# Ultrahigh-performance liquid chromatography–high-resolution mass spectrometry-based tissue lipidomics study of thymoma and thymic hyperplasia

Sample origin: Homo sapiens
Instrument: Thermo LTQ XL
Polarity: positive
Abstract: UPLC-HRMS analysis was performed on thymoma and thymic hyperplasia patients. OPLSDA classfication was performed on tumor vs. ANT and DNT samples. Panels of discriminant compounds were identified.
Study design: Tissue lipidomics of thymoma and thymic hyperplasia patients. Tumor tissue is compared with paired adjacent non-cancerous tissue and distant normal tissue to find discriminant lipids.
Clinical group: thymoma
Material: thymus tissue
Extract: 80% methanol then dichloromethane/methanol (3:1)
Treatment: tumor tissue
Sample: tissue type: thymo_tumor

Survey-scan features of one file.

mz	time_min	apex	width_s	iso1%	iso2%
198.659	14.34	6.2e3	10	-	-
795.672	14.34	5.4e3	10	-	-
495.523	14.36	3.0e4	7	32	-
688.584	14.36	8.4e3	7	-	-
813.158	14.36	6.8e3	8	-	-
788.622	14.36	5.3e3	8	-	-
594.580	14.37	5.8e4	7	30	-
583.612	14.37	4.8e4	7	33	-
839.696	14.37	2.4e4	8	63	-
826.673	14.37	2.2e4	7	48	-
639.638	14.37	1.3e4	7	63	-
621.627	14.37	1.3e4	15	-	-
866.659	14.37	5.4e3	6	59	-
857.628	14.39	1.6e4	8	38	-
628.599	14.39	1.1e4	6	53	-
809.647	14.39	9.8e3	7	-	-
946.714	14.39	9.8e3	9	67	-
982.000	14.39	9.4e3	5	67	-
654.563	14.39	5.0e3	48	-	-
665.653	14.42	1.9e4	8	57	-
800.658	14.42	6.0e3	5	-	-
504.526	14.44	1.7e4	11	-	-
504.489	14.44	1.5e4	18	27	-
609.646	14.44	8.6e3	13	-	-
273.493	14.44	8.5e3	13	-	-
924.740	14.46	1.1e4	8	68	40
940.733	14.46	6.9e3	8	71	-
896.709	14.46	6.0e3	7	77	-
602.584	14.46	5.1e3	6	-	-
637.659	14.47	3.0e4	8	37	-
1173.189	14.47	1.8e4	8	95	43
868.675	14.47	1.1e4	10	56	-
564.569	14.47	1.1e4	15	48	-
912.703	14.47	7.2e3	6	51	-
494.563	14.47	6.7e3	47	-	-
586.550	14.47	5.2e3	11	-	-
622.620	14.47	5.1e3	6	-	-
505.494	14.49	1.0e4	8	-	-
1034.032	14.51	3.5e4	10	88	28
504.495	14.51	1.9e4	10	36	12
544.455	14.51	1.8e4	32	33	-
1199.205	14.51	9.8e3	16	-	-
198.664	14.51	6.8e3	11	-	-
609.606	14.51	6.7e3	4	-	-
505.529	14.51	5.1e3	12	-	-
781.555	14.51	5.0e3	7	72	-
698.252	14.52	3.6e4	11	43	29
550.564	14.52	8.3e3	6	36	-
664.677	14.52	6.4e3	15	-	-
648.589	14.52	6.1e3	7	-	-
470.418	14.52	6.1e3	46	-	-
902.695	14.52	6.0e3	12	52	-
576.580	14.52	5.4e3	7	-	-
531.507	14.52	5.3e3	7	-	-
800.613	14.54	4.5e4	7	38	10
751.760	14.54	1.0e4	7	42	-
240.264	14.54	5.7e3	10	-	-
660.637	14.56	2.0e4	37	-	-
572.486	14.56	1.4e4	25	-	-
792.667	14.56	9.2e3	22	-	-
855.736	14.56	8.7e3	6	58	-
642.587	14.56	6.7e3	9	52	-
1061.052	14.56	5.8e3	14	-	-
803.793	14.57	4.1e4	18	48	13
774.597	14.57	3.9e4	7	42	12
646.621	14.57	1.9e4	7	54	-
639.647	14.57	1.5e4	6	42	-
691.679	14.57	1.3e4	8	56	-
708.610	14.57	1.0e4	7	37	-
632.606	14.57	8.8e3	23	-	-
759.542	14.57	8.3e3	7	83	-
824.612	14.57	8.1e3	7	54	-
726.635	14.57	7.6e3	7	46	-
832.660	14.57	6.9e3	7	-	-
658.621	14.57	6.6e3	28	-	-
508.542	14.57	5.7e3	6	-	-
680.580	14.57	5.7e3	8	46	-
556.543	14.59	3.5e4	13	37	-
594.590	14.59	1.5e4	7	49	-
292.299	14.59	1.1e4	8	22	-
661.657	14.61	3.5e4	15	34	-
583.611	14.61	2.7e4	8	38	-
551.548	14.61	1.0e4	8	58	-
577.564	14.61	6.1e3	7	-	-
506.527	14.62	5.8e4	7	28	-
784.663	14.62	5.0e4	5	39	8
504.482	14.62	9.8e3	13	-	-
523.553	14.62	9.2e3	7	-	-
157.133	14.62	5.2e3	73	-	-
1036.048	14.64	1.7e4	8	74	30
638.651	14.64	1.5e4	7	36	-
661.640	14.64	9.0e3	27	-	-
593.595	14.64	8.9e3	8	29	-
766.651	14.64	7.8e3	20	68	-
737.528	14.64	7.8e3	6	73	-
1060.045	14.64	6.0e3	15	-	-
690.601	14.66	6.4e4	6	36	6
718.631	14.66	4.0e4	6	48	9
522.595	14.66	2.1e4	24	31	-
663.673	14.66	1.2e4	20	-	-
283.018	14.66	5.3e3	46	-	-
573.489	14.66	5.2e3	24	-	-
1062.063	14.67	1.4e4	9	96	-
530.508	14.67	8.0e3	16	56	-
575.584	14.67	7.4e3	6	37	-
530.514	14.67	7.2e3	16	-	-
821.701	14.67	5.9e3	19	-	-
789.682	14.69	4.3e4	7	41	12
558.558	14.69	4.2e4	9	26	-
1064.079	14.69	1.9e4	7	69	30
794.683	14.69	1.4e4	16	49	-
267.982	14.69	1.2e4	112	-	-
872.633	14.69	9.7e3	11	56	-
894.691	14.69	5.5e3	12	-	-
294.315	14.69	5.1e3	11	-	-
832.238	14.71	7.9e4	6	61	42
827.697	14.71	4.8e4	9	53	13
196.771	14.71	8.9e3	6	-	-
860.267	14.71	7.0e3	5	83	55
673.537	14.71	5.7e3	52	-	-
635.610	14.72	5.5e3	9	-	-
240.180	14.72	5.0e3	79	-	-
820.698	14.74	9.4e3	13	-	-
846.619	14.76	4.6e4	11	49	12
577.601	14.76	3.6e4	9	32	-
550.626	14.76	1.4e4	29	40	-
687.672	14.76	5.1e3	14	-	-
833.707	14.77	5.1e3	4	-	-
568.563	14.79	1.1e4	46	-	-
664.620	14.79	1.0e4	7	45	-
223.148	14.79	9.0e3	34	-	-
718.594	14.79	7.6e3	27	-	-
608.595	14.79	5.3e3	11	-	-
904.711	14.81	7.1e3	10	62	-
679.669	14.81	5.1e3	13	-	-
852.680	14.82	3.4e4	8	42	-
634.611	14.82	2.0e4	12	38	-
776.649	14.82	1.1e4	6	48	-
736.539	14.82	7.1e3	37	-	-
829.683	14.82	6.6e3	8	-	-
598.574	14.84	1.9e4	47	38	-
535.553	14.84	1.6e4	8	27	-
619.524	14.84	1.4e4	9	45	-
667.506	14.84	1.0e4	8	45	-
834.633	14.84	7.8e3	6	39	-
579.531	14.84	6.9e3	7	-	-
600.517	14.84	6.6e3	34	43	-
680.477	14.86	3.0e4	24	41	11
254.284	14.86	2.8e4	7	11	-
656.580	14.86	2.5e4	21	-	-
624.645	14.86	1.7e4	20	19	-
791.792	14.86	6.2e3	8	59	-
694.631	14.88	1.9e4	10	37	-
645.539	14.88	1.2e4	7	37	-
854.697	14.89	8.8e3	8	64	-
824.697	14.89	5.0e3	6	-	-
677.690	14.91	5.0e4	6	43	6
666.601	14.91	3.6e4	11	42	-
684.611	14.91	2.9e4	17	-	-
657.583	14.91	1.1e4	19	-	-
628.548	14.91	8.7e3	36	-	-
709.512	14.93	3.0e4	39	21	-
798.678	14.95	1.3e4	7	39	-
580.600	14.95	7.6e3	6	37	-
963.773	14.95	5.4e3	11	81	-
651.674	14.96	3.8e4	6	35	6
685.614	14.96	1.4e4	15	-	-
137.045	14.96	1.3e4	22	-	-
250.955	14.98	5.2e4	125	-	-
844.674	14.98	1.8e4	9	56	15
956.787	14.98	5.9e3	13	65	-
870.691	15.00	1.3e4	7	58	18
930.772	15.00	8.8e3	11	-	-
849.835	15.00	7.7e3	7	67	-
920.705	15.00	6.8e3	7	52	-
701.568	15.00	5.9e3	29	-	-
958.804	15.00	5.8e3	12	68	-
144.065	15.00	5.2e3	17	-	-
623.643	15.01	5.2e4	8	-	-
746.626	15.01	7.1e3	44	-	-
744.668	15.01	5.7e3	9	43	-
841.713	15.03	7.4e4	6	39	10
774.269	15.03	3.6e4	11	49	20
721.714	15.03	9.0e3	7	67	-
880.711	15.03	5.2e3	9	51	-
597.627	15.03	5.0e3	5	-	-
560.574	15.05	6.5e4	6	26	4
630.615	15.05	3.5e4	6	39	-
670.608	15.05	2.2e4	5	30	-
196.770	15.05	1.0e4	18	-	-
649.653	15.05	9.7e3	7	28	-
974.745	15.05	8.6e3	5	69	-
894.691	15.05	6.1e3	6	47	-
586.590	15.05	6.0e3	9	-	-
617.595	15.05	5.2e3	7	-	-
940.792	15.07	1.4e4	9	-	-
800.301	15.07	6.4e3	13	-	-
773.272	15.08	5.7e4	11	-	-
591.580	15.08	2.3e4	6	42	-
885.660	15.08	1.4e4	7	55	-
837.677	15.08	1.3e4	6	50	-
198.664	15.08	6.5e3	7	-	-
674.641	15.08	6.4e3	5	-	-
103.111	15.10	6.6e4	61	-	-
667.668	15.10	2.3e4	5	37	-
710.626	15.10	1.3e4	16	-	-
779.792	15.10	1.2e4	6	71	-
736.641	15.10	7.8e3	9	-	-
643.631	15.10	6.6e3	56	-	-
708.611	15.10	5.5e3	12	61	-
828.690	15.10	5.1e3	4	-	-
523.554	15.12	5.4e4	6	20	-
565.564	15.12	2.4e4	8	36	-
482.951	15.12	1.3e4	6	64	-
831.822	15.12	7.9e3	7	69	-
640.620	15.12	5.0e3	55	-	-
1038.063	15.13	2.6e4	6	70	24
575.585	15.13	1.9e4	7	37	-
682.595	15.13	1.0e4	20	42	-
663.674	15.15	6.3e4	13	39	-
266.284	15.15	3.6e4	7	13	13
196.772	15.15	1.1e4	17	-	-
828.644	15.15	6.4e3	6	-	-
630.608	15.15	5.5e3	8	-	-
638.681	15.15	5.2e3	7	-	-
665.690	15.17	6.9e4	10	30	-
592.600	15.17	1.6e4	8	38	-
650.652	15.17	9.5e3	11	30	-
294.315	15.17	9.3e3	10	-	-
1090.094	15.17	8.9e3	6	103	-
693.719	15.18	8.2e3	11	50	-
198.654	15.18	7.7e3	14	-	-
273.493	15.18	7.2e3	15	-	-
693.696	15.20	1.5e4	6	51	-
802.628	15.20	1.4e4	6	42	-
532.583	15.20	7.0e3	10	-	-
674.653	15.20	6.6e3	8	54	-
532.575	15.20	6.3e3	7	-	-
1124.136	15.20	5.9e3	7	-	-
1181.980	15.20	5.1e3	7	63	-
906.255	15.22	2.1e4	7	82	55
532.509	15.22	8.1e3	13	37	-
649.642	15.22	7.0e3	7	-	-
218.139	15.22	5.0e3	7	-	-
559.553	15.23	3.3e4	5	38	-
812.695	15.23	3.3e4	5	30	-
734.641	15.23	2.0e4	8	54	-
597.598	15.23	1.0e4	49	-	-
196.773	15.23	1.0e4	11	-	-
650.642	15.25	1.9e4	7	40	-
620.632	15.25	1.5e4	7	43	-
578.595	15.25	1.3e4	6	43	-
584.573	15.25	1.3e4	9	31	-
1125.139	15.25	6.3e3	7	-	-
710.642	15.27	2.3e4	7	43	-
625.630	15.27	7.8e3	54	-	-
1092.109	15.27	6.3e3	7	96	-
577.600	15.28	2.3e4	7	24	-
586.589	15.28	1.5e4	7	37	-
822.714	15.28	8.9e3	38	54	-
605.632	15.28	5.6e3	8	-	-
367.335	15.28	5.3e3	8	-	-
933.791	15.30	1.2e4	16	-	-
817.712	15.30	1.1e4	6	-	-
708.625	15.30	1.0e4	8	55	-
579.579	15.30	5.1e3	7	-	-
689.688	15.32	8.1e3	13	-	-
930.772	15.32	7.4e3	11	64	-
663.568	15.32	6.5e3	7	-	-
874.649	15.32	6.3e3	13	55	-
716.587	15.32	5.3e3	19	-	-
596.595	15.33	2.7e4	57	-	-
830.697	15.33	1.8e4	8	38	27
959.807	15.33	7.6e3	17	-	-
662.641	15.33	6.7e3	10	52	-
1137.953	15.33	6.4e3	8	72	-
906.726	15.33	6.0e3	8	74	-
932.787	15.35	1.8e4	16	-	-
760.641	15.35	1.7e4	24	51	-
829.712	15.35	8.8e3	6	-	-
668.652	15.35	5.6e3	25	47	-
856.712	15.35	5.2e3	9	63	-
636.626	15.37	2.5e4	5	33	-
715.584	15.37	1.1e4	36	-	-
904.756	15.37	1.0e4	12	47	-
1003.781	15.37	5.0e3	8	51	-
880.711	15.39	1.7e4	7	41	15
958.802	15.39	9.9e3	16	-	-
1005.795	15.39	7.7e3	7	-	-
942.809	15.40	4.0e4	10	51	19
914.777	15.40	2.5e4	14	59	-
724.524	15.40	2.0e4	8	49	-
888.762	15.40	1.5e4	35	53	-
143.154	15.40	8.1e3	77	-	-
565.564	15.40	6.4e3	6	-	-
695.537	15.40	5.6e3	9	49	-
750.539	15.40	5.4e3	8	48	-
117.138	15.42	1.8e4	139	-	-
647.555	15.42	1.2e4	9	41	-
546.558	15.42	1.0e4	9	37	-
668.615	15.42	8.0e3	16	60	-
196.774	15.44	7.2e3	8	-	-
696.646	15.44	5.3e3	7	-	-
732.828	15.44	5.2e3	9	-	-
712.642	15.46	4.5e4	12	-	-
941.797	15.46	9.7e3	16	-	-
912.760	15.46	6.4e3	15	-	-
718.594	15.46	6.2e3	29	-	-
684.611	15.49	3.9e4	17	35	10
679.705	15.49	2.4e4	7	44	-
840.684	15.49	1.0e4	6	57	-
608.631	15.49	8.2e3	5	-	-
812.650	15.49	7.8e3	6	58	-
774.656	15.49	6.5e3	22	-	-
874.320	15.51	2.0e4	8	75	43
713.645	15.51	1.5e4	12	-	-
851.284	15.51	5.8e3	9	46	-
836.730	15.51	5.5e3	41	-	-
808.699	15.53	4.9e3	47	-	-
736.642	15.54	1.3e4	22	45	-
940.792	15.54	1.3e4	16	-	-
833.840	15.56	2.3e4	7	66	16
710.626	15.56	1.6e4	17	42	-
651.673	15.56	1.1e4	6	35	-
765.677	15.56	1.1e4	8	-	-
588.605	15.56	9.4e3	6	50	-
676.657	15.56	7.5e3	8	-	-
1047.842	15.56	5.7e3	8	60	-
699.592	15.58	2.1e4	12	50	-
196.765	15.58	6.7e3	7	-	-
980.275	15.60	9.8e3	7	83	75
744.650	15.62	2.3e4	11	45	9
695.699	15.62	2.0e4	5	37	-
134.986	15.62	8.8e3	47	-	-
906.772	15.62	8.6e3	32	-	-
966.808	15.62	6.9e3	25	60	-
680.631	15.62	6.8e3	7	58	-
796.699	15.62	5.6e3	24	73	-
1005.795	15.63	2.6e4	7	52	16
240.268	15.63	2.0e4	6	-	-
725.689	15.63	2.0e4	9	51	13
294.278	15.63	1.1e4	7	-	-
788.672	15.63	1.1e4	24	62	-
762.657	15.63	9.8e3	18	58	-
693.720	15.63	9.2e3	7	38	-
960.819	15.63	7.7e3	16	-	-
824.730	15.63	7.5e3	13	-	-
273.493	15.63	5.5e3	19	-	-
1052.801	15.63	5.2e3	6	52	-
266.284	15.63	5.0e3	7	-	-
586.590	15.65	4.3e4	6	30	-
691.705	15.65	2.8e4	7	37	-
619.611	15.65	2.0e4	6	35	-
551.585	15.65	1.2e4	5	37	-
1031.811	15.65	1.0e4	14	79	-
603.616	15.65	6.9e3	6	37	-
198.656	15.65	5.1e3	38	-	-
322.346	15.65	4.9e3	8	-	-
639.674	15.67	3.2e4	5	41	-
934.803	15.67	1.1e4	19	74	-
850.746	15.67	5.8e3	36	59	-
907.776	15.67	5.1e3	14	88	-
698.626	15.67	4.9e3	22	54	-
593.596	15.68	5.9e4	5	28	-
296.330	15.68	6.4e3	7	-	-
717.720	15.68	5.3e3	6	-	-
814.688	15.68	5.0e3	18	-	-
196.768	15.70	8.0e3	14	-	-
612.604	15.70	5.5e3	8	37	-
1165.987	15.70	5.1e3	8	116	-
918.809	15.74	4.1e4	10	55	14
916.793	15.74	3.4e4	18	55	-
944.824	15.74	3.4e4	12	56	16
890.778	15.74	2.7e4	12	49	-
724.641	15.74	1.0e4	18	50	-
760.859	15.74	6.9e3	7	55	-
588.605	15.75	2.6e4	6	36	9
965.801	15.75	6.6e3	6	-	-
605.631	15.75	5.0e3	5	-	-
130.158	15.77	2.1e4	104	-	-
1121.959	15.77	5.4e3	7	75	-
561.569	15.79	2.7e4	5	31	-
752.556	15.79	1.8e4	8	40	-
172.133	15.79	6.9e3	28	-	-
750.657	15.82	1.2e4	17	53	-
862.745	15.82	6.5e3	49	-	-
781.750	15.84	1.1e4	12	53	-
826.808	15.84	5.9e3	15	-	-
664.657	15.84	5.6e3	13	-	-
948.339	15.86	3.1e4	7	88	54
892.736	15.86	1.3e4	7	57	-
920.766	15.86	1.2e4	7	73	33
102.369	15.86	1.2e4	5	-	-
102.480	15.86	8.9e3	4	-	-
807.767	15.86	5.0e3	11	73	-
776.673	15.88	7.2e3	22	62	-
103.122	15.89	1.5e4	89	-	-
136.061	15.89	1.0e4	41	-	-
802.688	15.89	7.8e3	20	-	-
265.195	15.89	6.4e3	113	-	-
